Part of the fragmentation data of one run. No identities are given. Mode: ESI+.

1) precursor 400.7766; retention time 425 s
1. 309.215	100
2. 327.217	41

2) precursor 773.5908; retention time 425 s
1. 146.981	2
2. 184.073	18
3. 492.337	2
4. 579.533	3
5. 601.517	8
6. 725.512	15
7. 762.599	100
8. 763.604	1
9. 764.612	1
10. 765.612	2
11. 773.594	13

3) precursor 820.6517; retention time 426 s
1. 184.074	12
2. 762.599	100
3. 820.652	16

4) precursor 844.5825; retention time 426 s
1. 146.980	1
2. 492.346	3
3. 565.259	1
4. 579.529	3
5. 601.514	4
6. 614.893	3
7. 636.908	1
8. 666.447	8
9. 725.505	10
10. 762.595	2
11. 784.582	100
12. 827.496	1
13. 844.586	18

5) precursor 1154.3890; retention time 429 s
1. 184.073	8
2. 574.517	1
3. 601.542	3
4. 602.515	4
5. 725.509	5
6. 762.599	100
7. 763.599	28
8. 763.637	2
9. 764.589	1
10. 784.589	61
11. 785.599	2
12. 1154.372	34
13. 1154.404	5

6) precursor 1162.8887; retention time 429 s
1. 59.063	5
2. 534.522	3
3. 552.526	1
4. 610.584	100
5. 611.590	100
6. 762.601	1

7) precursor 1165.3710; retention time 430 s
1. 59.063	8
2. 534.527	6
3. 535.516	2
4. 552.531	4
5. 553.531	5
6. 601.516	2
7. 610.588	27
8. 611.591	100
9. 612.593	83
10. 613.594	42
11. 725.530	2
12. 784.567	10
13. 784.598	12
14. 1165.374	14

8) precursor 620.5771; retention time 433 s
1. 89.061	3
2. 133.086	5
3. 177.111	1
4. 230.244	3
5. 239.148	23
6. 264.268	10
7. 421.350	2
8. 435.352	1
9. 516.515	1
10. 534.523	25
11. 537.249	1
12. 552.537	10
13. 555.266	1
14. 620.579	100

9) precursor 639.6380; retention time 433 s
1. 88.113	47
2. 264.268	5
3. 284.269	2
4. 454.120	2
5. 509.175	2
6. 510.181	5
7. 516.509	3
8. 534.524	26
9. 552.534	12
10. 566.247	6
11. 566.341	3
12. 622.313	27
13. 622.413	5
14. 639.636	100

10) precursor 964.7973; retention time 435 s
1. 413.265	16
2. 574.515	100
3. 579.527	3
4. 964.789	47

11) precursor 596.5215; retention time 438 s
1. 57.071	3
2. 133.098	3
3. 231.171	3
4. 249.185	10
5. 277.179	21
6. 295.202	6
7. 328.266	3
8. 463.421	19
9. 519.478	100
10. 529.455	10
11. 537.379	3
12. 547.473	63
13. 579.499	65
14. 596.519	82

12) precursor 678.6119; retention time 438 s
1. 133.089	22
2. 177.115	51
3. 283.174	100
4. 283.207	7
5. 309.280	67
6. 465.364	5
7. 661.426	5

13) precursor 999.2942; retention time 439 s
1. 281.051	4
2. 342.016	3
3. 355.070	10
4. 356.071	4
5. 371.104	11
6. 372.102	7
7. 429.084	5
8. 430.088	9
9. 445.120	6
10. 446.120	4
11. 503.113	5
12. 504.125	3
13. 964.244	6
14. 999.292	100

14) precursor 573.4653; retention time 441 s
1. 59.063	22
2. 155.142	2
3. 355.286	6
4. 356.287	7
5. 383.314	15
6. 384.320	33
7. 411.342	6
8. 412.349	11
9. 440.378	4
10. 522.303	2
11. 529.283	2
12. 555.496	1
13. 571.620	2
14. 573.474	100

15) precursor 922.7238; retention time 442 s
1. 143.016	4
2. 223.053	5
3. 271.203	6
4. 279.112	10
5. 297.126	5
6. 329.210	19
7. 335.177	5
8. 391.288	11
9. 515.412	100
10. 532.438	79
11. 758.503	8
12. 862.495	5
13. 905.600	4
14. 922.713	3

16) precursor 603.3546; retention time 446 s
1. 88.115	100
2. 89.116	15
3. 335.172	37
4. 521.397	37

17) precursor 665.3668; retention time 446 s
1. 215.146	14
2. 259.075	8
3. 271.205	10
4. 279.112	8
5. 315.135	9
6. 335.167	8
7. 361.104	11
8. 417.159	13
9. 511.203	16
10. 567.265	84
11. 623.328	100
12. 624.294	13
13. 648.549	11
14. 665.370	70

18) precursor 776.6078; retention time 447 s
1. 184.073	16
2. 198.088	2
3. 281.048	2
4. 355.073	3
5. 356.077	2
6. 357.069	3
7. 371.103	3
8. 372.100	3
9. 373.098	3
10. 430.086	2
11. 445.121	1
12. 447.123	2
13. 577.514	2
14. 776.615	100

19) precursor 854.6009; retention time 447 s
1. 184.067	3
2. 219.174	100
3. 233.192	3
4. 391.287	2
5. 391.297	2
6. 447.349	3
7. 630.355	4
8. 728.449	3
9. 772.280	2
10. 784.476	4
11. 784.528	35
12. 798.539	14
13. 798.574	4
14. 854.607	51

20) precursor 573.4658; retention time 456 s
1. 59.063	25
2. 127.113	1
3. 155.143	1
4. 183.190	2
5. 299.217	2
6. 327.246	2
7. 355.284	5
8. 356.288	9
9. 383.316	18
10. 384.318	27
11. 411.346	6
12. 412.347	12
13. 538.499	3
14. 573.471	100

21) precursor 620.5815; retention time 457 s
1. 88.111	3
2. 133.088	7
3. 161.119	3
4. 183.212	14
5. 230.248	28
6. 272.935	5
7. 301.267	3
8. 315.289	5
9. 329.316	3
10. 359.315	4
11. 525.221	7
12. 538.396	5
13. 555.279	6
14. 620.580	100

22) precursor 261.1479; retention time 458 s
1. 54.990	3
2. 71.970	6
3. 98.975	100
4. 99.981	24
5. 119.085	8
6. 140.004	55
7. 141.007	37
8. 158.997	48
9. 159.052	9
10. 178.006	9
11. 201.065	10
12. 222.794	5
13. 222.901	21
14. 227.177	31

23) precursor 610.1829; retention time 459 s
1. 221.084	9
2. 267.000	9
3. 281.055	15
4. 285.007	3
5. 299.062	3
6. 326.967	2
7. 355.070	54
8. 373.076	1
9. 400.987	7
10. 415.042	5
11. 489.048	1
12. 489.064	2
13. 577.119	5
14. 610.180	100

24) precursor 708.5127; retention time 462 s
1. 88.114	4
2. 439.199	4
3. 495.256	13
4. 495.281	2
5. 551.329	13
6. 607.391	23
7. 651.205	5
8. 663.451	49
9. 667.232	46
10. 667.296	2
11. 691.480	1
12. 708.512	100

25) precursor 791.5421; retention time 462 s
1. 87.057	11
2. 129.103	43
3. 184.075	71
4. 185.075	13
5. 685.429	63
6. 789.091	3
7. 791.538	100

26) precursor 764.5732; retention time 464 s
1. 102.129	15
2. 327.285	1
3. 340.283	1
4. 579.532	35
5. 764.568	100

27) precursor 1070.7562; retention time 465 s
1. 495.260	2
2. 551.328	2
3. 607.394	8
4. 663.449	100
5. 680.480	26
6. 1070.752	12

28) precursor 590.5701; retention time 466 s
1. 89.062	3
2. 133.085	5
3. 151.096	3
4. 177.112	2
5. 195.122	27
6. 200.237	7
7. 291.230	1
8. 377.333	2
9. 391.341	3
10. 573.401	2
11. 588.634	1
12. 588.711	1
13. 590.568	100

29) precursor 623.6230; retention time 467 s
1. 59.062	18
2. 88.117	7
3. 233.077	7
4. 233.112	2
5. 518.484	3
6. 623.614	100

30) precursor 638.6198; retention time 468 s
1. 59.064	7
2. 102.128	2
3. 271.205	6
4. 279.117	3
5. 283.265	4
6. 453.118	8
7. 509.188	18
8. 562.572	4
9. 565.235	6
10. 565.256	14
11. 603.520	8
12. 603.541	7
13. 603.612	3
14. 621.309	100

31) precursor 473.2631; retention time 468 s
1. 59.063	11
2. 59.070	4
3. 59.081	4
4. 222.798	22
5. 222.903	29
6. 227.178	52
7. 413.266	100
8. 413.288	45
9. 473.257	75

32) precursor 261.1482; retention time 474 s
1. 54.989	8
2. 98.975	100
3. 99.977	26
4. 139.999	25
5. 141.005	25
6. 149.035	5
7. 158.996	40
8. 159.029	10
9. 160.000	27
10. 160.035	6
11. 178.010	9
12. 178.043	8
13. 200.022	13
14. 200.062	6

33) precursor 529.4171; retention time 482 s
1. 59.062	100
2. 139.121	85
3. 320.918	16
4. 362.980	6
5. 387.030	17
6. 413.269	61
7. 466.472	6

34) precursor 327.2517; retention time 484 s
1. 57.072	12
2. 98.985	3
3. 127.111	3
4. 137.025	2
5. 152.065	3
6. 153.069	2
7. 174.989	5
8. 215.027	17
9. 224.982	7
10. 228.094	5
11. 233.033	4
12. 266.995	6
13. 309.170	1
14. 327.253	100

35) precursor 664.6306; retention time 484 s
1. 59.063	40
2. 203.103	15
3. 343.308	10
4. 495.266	17
5. 529.445	12
6. 551.346	18
7. 552.328	90
8. 577.425	25
9. 608.395	38
10. 629.530	52
11. 629.576	26
12. 646.561	20
13. 647.540	100
14. 664.624	98

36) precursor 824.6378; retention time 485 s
1. 88.112	1
2. 327.289	4
3. 579.531	100
4. 751.556	21
5. 824.631	12

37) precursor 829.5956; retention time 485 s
1. 195.002	10
2. 225.001	2
3. 579.525	2
4. 773.531	93
5. 829.592	100

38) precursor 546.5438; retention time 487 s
1. 89.060	6
2. 151.096	49
3. 155.141	11
4. 328.257	8
5. 355.282	23
6. 356.287	66
7. 357.226	14
8. 357.290	80
9. 383.316	16
10. 384.318	44
11. 385.322	73
12. 427.308	9
13. 529.375	18
14. 546.543	100

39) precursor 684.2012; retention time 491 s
1. 147.065	1
2. 149.047	1
3. 221.084	5
4. 239.098	1
5. 266.997	2
6. 281.050	3
7. 295.105	1
8. 341.017	14
9. 355.069	12
10. 359.031	2
11. 400.986	2
12. 429.087	24
13. 489.056	1
14. 684.199	100

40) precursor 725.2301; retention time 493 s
1. 59.063	23
2. 335.122	16
3. 335.133	3
4. 413.270	29
5. 477.855	4
6. 706.932	36
7. 725.224	100

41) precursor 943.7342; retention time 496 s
1. 413.265	100
2. 553.458	27
3. 943.731	43

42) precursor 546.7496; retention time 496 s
1. 329.256	13
2. 355.282	30
3. 355.310	15
4. 356.289	62
5. 357.288	100
6. 383.313	42
7. 384.315	59
8. 384.344	16
9. 385.249	22
10. 385.329	77
11. 529.358	18
12. 529.383	17
13. 529.481	15
14. 544.699	11

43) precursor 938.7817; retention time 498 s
1. 149.024	11
2. 167.030	4
3. 167.070	3
4. 261.152	2
5. 279.161	8
6. 391.284	100
7. 408.312	6
8. 419.347	10
9. 419.362	6
10. 475.414	35
11. 531.461	3
12. 531.481	6
13. 548.503	66
14. 938.790	26

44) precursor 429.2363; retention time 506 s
1. 59.067	100

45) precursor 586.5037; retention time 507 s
1. 59.065	9
2. 60.072	3
3. 88.114	100
4. 102.128	4
5. 133.084	7
6. 271.187	5
7. 327.252	14
8. 383.282	6
9. 397.295	2
10. 425.361	37
11. 551.496	13
12. 569.430	15
13. 586.511	85

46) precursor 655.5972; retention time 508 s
1. 59.063	30
2. 89.119	3
3. 466.380	11
4. 521.385	7
5. 549.404	10
6. 582.264	13
7. 597.454	8
8. 638.285	5
9. 638.310	28
10. 638.335	5
11. 638.536	3
12. 655.591	100

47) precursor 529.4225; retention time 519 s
1. 59.063	64
2. 102.129	4
3. 139.123	40
4. 413.264	15
5. 529.421	100

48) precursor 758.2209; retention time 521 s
1. 147.065	1
2. 207.033	1
3. 221.083	2
4. 281.050	12
5. 299.061	2
6. 326.965	1
7. 341.017	6
8. 355.069	4
9. 359.029	1
10. 415.035	5
11. 429.087	9
12. 503.105	11
13. 755.795	1
14. 758.216	100

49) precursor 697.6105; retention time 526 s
1. 59.063	16
2. 289.267	1
3. 413.268	5
4. 511.370	2
5. 580.531	2
6. 581.263	2
7. 581.540	1
8. 582.500	1
9. 582.543	12
10. 583.446	2
11. 600.463	12
12. 637.509	5
13. 680.405	2
14. 697.606	100

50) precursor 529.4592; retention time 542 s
1. 59.063	100
2. 102.127	3
3. 139.123	56
4. 161.096	9
5. 203.105	4
6. 217.164	3
7. 219.179	10
8. 221.119	4
9. 235.170	9
10. 259.170	18
11. 413.270	12
12. 473.395	2
13. 487.447	9

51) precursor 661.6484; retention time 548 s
1. 346.335	8
2. 360.351	8
3. 626.611	100
4. 644.626	3
5. 661.648	11

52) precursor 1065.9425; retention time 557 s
1. 113.133	2
2. 149.023	10
3. 167.033	3
4. 261.148	3
5. 279.159	6
6. 360.351	4
7. 391.284	100
8. 392.288	1
9. 408.310	4
10. 640.627	69
11. 658.637	4
12. 675.663	26
13. 1065.940	22

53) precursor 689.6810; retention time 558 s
1. 360.345	4
2. 360.363	1
3. 361.356	16
4. 361.378	2
5. 362.364	9
6. 591.509	1
7. 640.621	22
8. 642.637	47
9. 671.695	4
10. 689.679	100

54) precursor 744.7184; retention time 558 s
1. 86.101	4
2. 87.064	19
3. 88.114	83
4. 353.368	23
5. 437.367	10
6. 640.598	8
7. 640.638	91
8. 727.498	4
9. 727.530	17
10. 744.723	100

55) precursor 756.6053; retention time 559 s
1. 337.242	20
2. 355.250	6
3. 373.257	1
4. 397.295	2
5. 415.300	1
6. 416.310	1
7. 636.529	1
8. 696.396	1
9. 696.582	42
10. 714.600	2
11. 754.165	1
12. 756.605	100

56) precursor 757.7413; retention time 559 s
1. 100.112	16
2. 337.242	27
3. 338.246	22
4. 355.252	14
5. 356.254	11
6. 397.297	5
7. 416.306	4
8. 417.309	4
9. 637.535	2
10. 696.582	11
11. 697.590	100
12. 715.592	5
13. 755.149	2
14. 757.741	65

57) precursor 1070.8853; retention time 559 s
1. 413.267	91
2. 414.271	1
3. 663.455	2
4. 679.606	2
5. 680.621	100
6. 1070.895	75

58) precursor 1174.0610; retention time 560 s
1. 327.253	17
2. 355.287	27
3. 413.263	3
4. 516.423	100
5. 517.428	1
6. 535.546	1
7. 640.625	15
8. 675.665	7
9. 680.611	2
10. 680.638	3
11. 681.621	1

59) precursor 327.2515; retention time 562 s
1. 57.073	13
2. 88.112	2
3. 98.986	7
4. 127.112	11
5. 152.064	4
6. 153.070	2
7. 174.995	2
8. 215.024	7
9. 224.979	14
10. 228.088	4
11. 229.104	3
12. 251.041	3
13. 266.991	25
14. 327.254	100

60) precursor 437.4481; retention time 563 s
1. 88.114	100
2. 102.126	7
3. 149.020	5
4. 150.028	4
5. 256.965	54
6. 274.976	21
7. 316.994	25
8. 350.343	13
9. 377.193	13
10. 377.221	8
11. 377.257	18
12. 396.292	16
13. 420.316	27
14. 437.449	51

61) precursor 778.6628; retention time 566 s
1. 193.016	3
2. 221.048	9
3. 237.042	10
4. 239.059	3
5. 461.292	3
6. 473.327	15
7. 489.321	4
8. 491.339	17
9. 507.333	5
10. 725.603	5
11. 731.580	5
12. 743.620	100
13. 761.628	25
14. 778.659	74

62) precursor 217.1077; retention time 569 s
1. 56.965	5
2. 97.990	5
3. 98.976	87
4. 115.961	4
5. 116.985	4
6. 129.069	5
7. 133.975	7
8. 140.003	5
9. 157.018	12
10. 158.011	80
11. 173.082	9
12. 175.987	17
13. 176.021	4
14. 217.104	100

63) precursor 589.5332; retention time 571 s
1. 59.062	20
2. 88.115	3
3. 199.134	10
4. 463.009	2
5. 470.352	3
6. 554.334	4
7. 589.527	100

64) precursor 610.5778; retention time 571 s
1. 97.106	3
2. 221.085	3
3. 239.237	6
4. 267.004	22
5. 309.276	100
6. 309.307	13
7. 337.273	4
8. 337.309	96
9. 355.067	20
10. 355.081	7
11. 550.169	12
12. 575.500	10
13. 575.615	10
14. 593.586	8

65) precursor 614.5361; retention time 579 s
1. 88.113	32
2. 281.012	15
3. 313.272	21
4. 327.252	11
5. 341.303	14
6. 453.375	8
7. 551.320	9
8. 563.328	16
9. 563.347	9
10. 579.358	15
11. 579.383	10
12. 579.534	67
13. 597.378	22
14. 614.530	100

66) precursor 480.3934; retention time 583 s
1. 88.114	100
2. 89.117	39
3. 90.119	3
4. 167.048	2
5. 355.069	1
6. 357.228	2
7. 372.970	2
8. 378.018	2
9. 379.076	2
10. 379.218	1
11. 400.315	2
12. 420.197	3
13. 463.366	5
14. 480.395	73

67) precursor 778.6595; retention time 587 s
1. 221.048	10
2. 237.042	7
3. 253.039	2
4. 461.290	3
5. 473.326	14
6. 479.304	3
7. 489.324	3
8. 491.337	15
9. 507.333	2
10. 725.605	5
11. 731.583	5
12. 743.617	100
13. 761.626	28
14. 778.657	79

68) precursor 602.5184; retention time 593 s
1. 88.113	51
2. 102.130	4
3. 212.119	4
4. 328.257	4
5. 329.246	3
6. 384.325	8
7. 413.357	8
8. 440.374	13
9. 441.388	12
10. 483.369	5
11. 537.241	12
12. 555.260	2
13. 585.328	7
14. 602.516	100

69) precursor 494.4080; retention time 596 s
1. 60.083	3
2. 88.113	5
3. 102.127	100
4. 103.131	51
5. 104.136	6
6. 295.908	3
7. 313.211	3
8. 327.251	6
9. 328.253	11
10. 350.229	6
11. 350.256	3
12. 433.997	4
13. 477.323	4
14. 494.413	51

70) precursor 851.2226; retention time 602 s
1. 546.761	19
2. 547.348	13
3. 547.764	22
4. 548.773	19
5. 549.769	12
6. 610.866	24
7. 611.880	11
8. 797.794	8
9. 799.633	16
10. 815.658	40
11. 815.809	10
12. 817.631	18
13. 833.684	10
14. 851.220	100

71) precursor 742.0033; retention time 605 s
1. 576.843	1
2. 577.849	23
3. 659.927	11
4. 742.004	100

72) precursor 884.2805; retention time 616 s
1. 578.815	2
2. 579.821	23
3. 580.826	20
4. 581.833	8
5. 582.836	1
6. 610.872	1
7. 611.877	13
8. 612.884	10
9. 613.891	4
10. 614.893	1
11. 884.280	100

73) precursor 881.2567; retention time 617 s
1. 576.810	12
2. 577.800	7
3. 577.815	6
4. 578.822	5
5. 579.819	5
6. 579.833	2
7. 580.816	6
8. 607.582	2
9. 608.848	15
10. 609.853	3
11. 609.873	8
12. 610.880	4
13. 612.873	7
14. 881.260	100

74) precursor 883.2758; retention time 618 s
1. 451.032	3
2. 578.823	22
3. 578.852	2
4. 578.930	2
5. 579.823	25
6. 580.825	13
7. 581.841	2
8. 610.874	8
9. 611.882	15
10. 612.873	6
11. 613.905	3
12. 883.278	100

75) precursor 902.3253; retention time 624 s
1. 596.855	4
2. 597.862	52
3. 598.866	4
4. 612.885	2
5. 613.889	28
6. 614.893	2
7. 899.418	1
8. 902.323	100

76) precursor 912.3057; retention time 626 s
1. 606.843	2
2. 607.852	23
3. 608.858	25
4. 609.864	23
5. 610.870	17
6. 611.877	12
7. 612.882	7
8. 613.889	3
9. 909.374	1
10. 912.312	100

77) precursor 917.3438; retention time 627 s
1. 610.900	5
2. 611.877	27
3. 612.882	100
4. 613.888	76
5. 614.895	18
6. 615.896	2
7. 914.390	5
8. 917.340	92

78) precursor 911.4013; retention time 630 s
1. 605.842	7
2. 606.847	80
3. 607.852	100
4. 608.857	89
5. 609.864	70
6. 610.871	56
7. 611.875	41
8. 612.884	23
9. 613.893	9
10. 908.361	3

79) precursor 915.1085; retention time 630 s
1. 608.858	2
2. 609.865	14
3. 610.872	96
4. 611.878	100
5. 612.884	61
6. 613.890	25
7. 614.895	4

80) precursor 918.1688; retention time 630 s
1. 611.888	5
2. 612.884	28
3. 613.889	100
4. 614.896	24
5. 615.897	2
6. 915.395	2

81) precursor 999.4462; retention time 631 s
1. 100.113	10
2. 102.129	100
3. 103.133	7
4. 613.884	21
5. 613.909	13
6. 614.905	6
7. 669.825	6
8. 669.836	11
9. 917.254	35
10. 917.275	18

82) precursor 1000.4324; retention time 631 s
1. 100.115	1
2. 102.128	10
3. 613.876	1
4. 613.905	1
5. 614.904	2
6. 915.233	2
7. 918.255	5
8. 918.283	3
9. 940.592	1
10. 1000.418	100

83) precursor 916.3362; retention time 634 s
1. 609.879	1
2. 610.872	4
3. 611.879	41
4. 612.885	36
5. 613.891	14
6. 614.895	2
7. 913.389	1
8. 916.338	100

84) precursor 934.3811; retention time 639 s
1. 495.921	1
2. 527.304	1
3. 612.890	2
4. 613.891	21
5. 614.890	3
6. 628.913	5
7. 629.917	42
8. 630.914	3
9. 874.108	1
10. 917.750	1
11. 934.377	100

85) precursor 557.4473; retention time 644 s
1. 59.062	35
2. 59.074	7
3. 102.131	13
4. 557.451	100

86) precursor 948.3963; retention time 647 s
1. 611.864	12
2. 612.891	25
3. 613.892	6
4. 643.918	1
5. 643.944	33
6. 644.934	11
7. 644.945	1
8. 645.960	7
9. 948.393	100

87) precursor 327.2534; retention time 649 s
1. 57.073	9
2. 88.112	3
3. 109.104	4
4. 127.111	15
5. 137.026	2
6. 152.062	4
7. 175.000	3
8. 215.024	5
9. 224.978	21
10. 233.030	2
11. 251.044	5
12. 266.989	52
13. 310.219	3
14. 327.252	100

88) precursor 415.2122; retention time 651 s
1. 88.115	49
2. 102.130	62
3. 103.132	25
4. 119.085	100
5. 256.963	36
6. 274.975	23
7. 295.200	25
8. 312.944	15
9. 319.198	20
10. 336.844	16
11. 354.939	40
12. 354.996	24
13. 398.312	17
14. 415.211	99

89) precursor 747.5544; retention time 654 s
1. 147.119	2
2. 203.169	3
3. 257.230	4
4. 319.191	12
5. 337.207	3
6. 369.350	22
7. 369.372	2
8. 379.218	4
9. 654.253	3
10. 747.552	100

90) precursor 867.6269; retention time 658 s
1. 253.252	2
2. 578.671	1
3. 579.533	77
4. 580.536	100
5. 865.031	1

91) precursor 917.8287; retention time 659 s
1. 69.047	13
2. 544.438	3
3. 612.894	10
4. 612.904	3
5. 613.891	4
6. 845.677	6
7. 852.557	10
8. 857.704	10
9. 857.767	3
10. 857.805	14
11. 882.570	5
12. 899.798	2
13. 917.824	100

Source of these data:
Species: Homo sapiens
Method: positive mode
Clinical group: epiretinal membrane
Material: vitreous body
Project: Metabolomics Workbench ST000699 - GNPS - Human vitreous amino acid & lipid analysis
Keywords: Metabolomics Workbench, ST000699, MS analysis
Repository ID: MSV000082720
